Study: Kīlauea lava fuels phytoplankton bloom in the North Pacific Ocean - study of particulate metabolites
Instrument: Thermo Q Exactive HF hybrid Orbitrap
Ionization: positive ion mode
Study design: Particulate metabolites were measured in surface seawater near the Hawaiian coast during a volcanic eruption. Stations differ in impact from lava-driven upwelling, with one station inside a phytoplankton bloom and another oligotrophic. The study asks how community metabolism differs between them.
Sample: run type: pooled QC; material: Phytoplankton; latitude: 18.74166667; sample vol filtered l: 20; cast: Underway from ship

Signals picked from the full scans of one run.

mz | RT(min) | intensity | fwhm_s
94.5460 | 14.81 | 1.0e5 | 6
182.0330 | 14.82 | 1.3e5 | 637
91.0296 | 14.83 | 1.5e5 | 5
105.0451 | 14.83 | 1.2e5 | 8
95.0495 | 14.83 | 3.7e4 | 2
106.0529 | 14.85 | 5.2e4 | 227
95.0495 | 14.85 | 4.0e4 | 1
306.7654 | 14.86 | 3.3e4 | 101
111.0205 | 14.88 | 3.0e5 | 5
91.0296 | 14.89 | 1.4e5 | 5
95.0495 | 14.89 | 3.9e4 | 2
680.4804 | 14.90 | 2.6e5 | 3
708.5118 | 14.90 | 2.3e5 | 3
685.4359 | 14.91 | 4.2e4 | 3
222.6284 | 14.92 | 3.3e4 | 3
94.5465 | 14.93 | 8.7e4 | 10
144.9686 | 14.93 | 6.1e4 | 9
111.0205 | 14.93 | 3.3e5 | 6
133.0635 | 14.95 | 3.4e4 | 218
216.0963 | 14.95 | 5.7e4 | 52
111.5221 | 14.96 | 3.4e4 | 5
91.0296 | 14.97 | 1.4e5 | 2
104.0373 | 14.98 | 5.7e4 | 350
95.0495 | 14.99 | 3.7e4 | 3
105.0451 | 14.99 | 1.2e5 | 5
91.0296 | 15.01 | 1.4e5 | 4
144.9936 | 15.01 | 6.2e4 | 8
535.8387 | 15.03 | 7.9e4 | 2
494.8119 | 15.03 | 4.1e4 | 3
144.9686 | 15.04 | 5.0e4 | 5
111.0205 | 15.08 | 2.9e5 | 2
144.9706 | 15.08 | 5.5e4 | 5
91.0296 | 15.11 | 1.4e5 | 5
95.0495 | 15.12 | 3.2e4 | 4
593.5983 | 15.13 | 2.3e5 | 6
107.0607 | 15.13 | 3.4e4 | 201
94.5460 | 15.14 | 8.6e4 | 12
111.0205 | 15.15 | 3.1e5 | 5
91.0296 | 15.22 | 1.4e5 | 2
144.9934 | 15.22 | 6.2e4 | 18
144.9678 | 15.25 | 3.4e4 | 15
94.5465 | 15.25 | 9.3e4 | 10
144.9704 | 15.25 | 5.0e4 | 3
540.5355 | 15.26 | 7.6e4 | 7
105.0451 | 15.28 | 1.2e5 | 27
94.5461 | 15.29 | 1.0e5 | 5
91.0296 | 15.30 | 1.5e5 | 10
144.9709 | 15.32 | 5.3e4 | 4
95.0496 | 15.32 | 3.2e4 | 8
750.4073 | 15.32 | 5.5e4 | 4
407.7476 | 15.36 | 3.9e4 | 96
198.8622 | 15.38 | 4.0e4 | 121
94.5464 | 15.39 | 9.1e4 | 8
94.5461 | 15.43 | 9.5e4 | 4
94.5463 | 15.46 | 9.1e4 | 6
722.0167 | 15.49 | 4.8e4 | 191
144.9935 | 15.50 | 4.6e4 | 2
105.0451 | 15.51 | 1.1e5 | 3
111.0205 | 15.54 | 2.6e5 | 43
314.7793 | 15.54 | 3.7e4 | 70
722.9781 | 15.58 | 4.5e4 | 202
94.5461 | 15.59 | 8.5e4 | 3
724.9752 | 15.59 | 3.5e4 | 144
718.0226 | 15.60 | 9.5e4 | 211
716.0256 | 15.61 | 7.6e4 | 212
94.5461 | 15.62 | 9.0e4 | 11
164.9205 | 15.65 | 6.8e4 | 133
105.0451 | 15.66 | 1.2e5 | 4
720.0197 | 15.66 | 7.6e4 | 200
152.0566 | 15.69 | 5.7e4 | 208
144.9706 | 15.72 | 6.1e4 | 6
214.0691 | 15.72 | 3.2e4 | 4
105.0451 | 15.74 | 1.1e5 | 5
568.5667 | 15.74 | 3.4e4 | 9
91.0296 | 15.74 | 1.3e5 | 111
144.9677 | 15.75 | 3.2e4 | 19
216.0962 | 15.77 | 4.2e4 | 24
144.9938 | 15.78 | 5.6e4 | 6
720.9811 | 15.80 | 3.8e4 | 125
105.0451 | 15.85 | 1.1e5 | 4
94.5461 | 15.86 | 7.9e4 | 9
144.9706 | 15.87 | 5.5e4 | 8
200.9622 | 15.88 | 3.3e4 | 123
105.0451 | 15.91 | 1.1e5 | 3
94.5462 | 15.91 | 8.2e4 | 6
194.0097 | 15.93 | 4.1e4 | 173
717.0613 | 15.94 | 7.4e4 | 197
196.8652 | 15.94 | 4.1e4 | 111
94.5465 | 15.96 | 6.7e4 | 8
338.0502 | 15.97 | 5.6e4 | 181
105.0451 | 15.99 | 1.0e5 | 4
711.0702 | 16.00 | 1.4e5 | 205
719.0584 | 16.00 | 3.7e4 | 149
105.0451 | 16.02 | 1.1e5 | 3
709.0732 | 16.02 | 7.6e4 | 171
94.5461 | 16.02 | 6.9e4 | 11
144.9937 | 16.03 | 5.8e4 | 3
144.9707 | 16.05 | 6.2e4 | 13
105.0451 | 16.07 | 1.0e5 | 3
94.5465 | 16.14 | 7.1e4 | 6
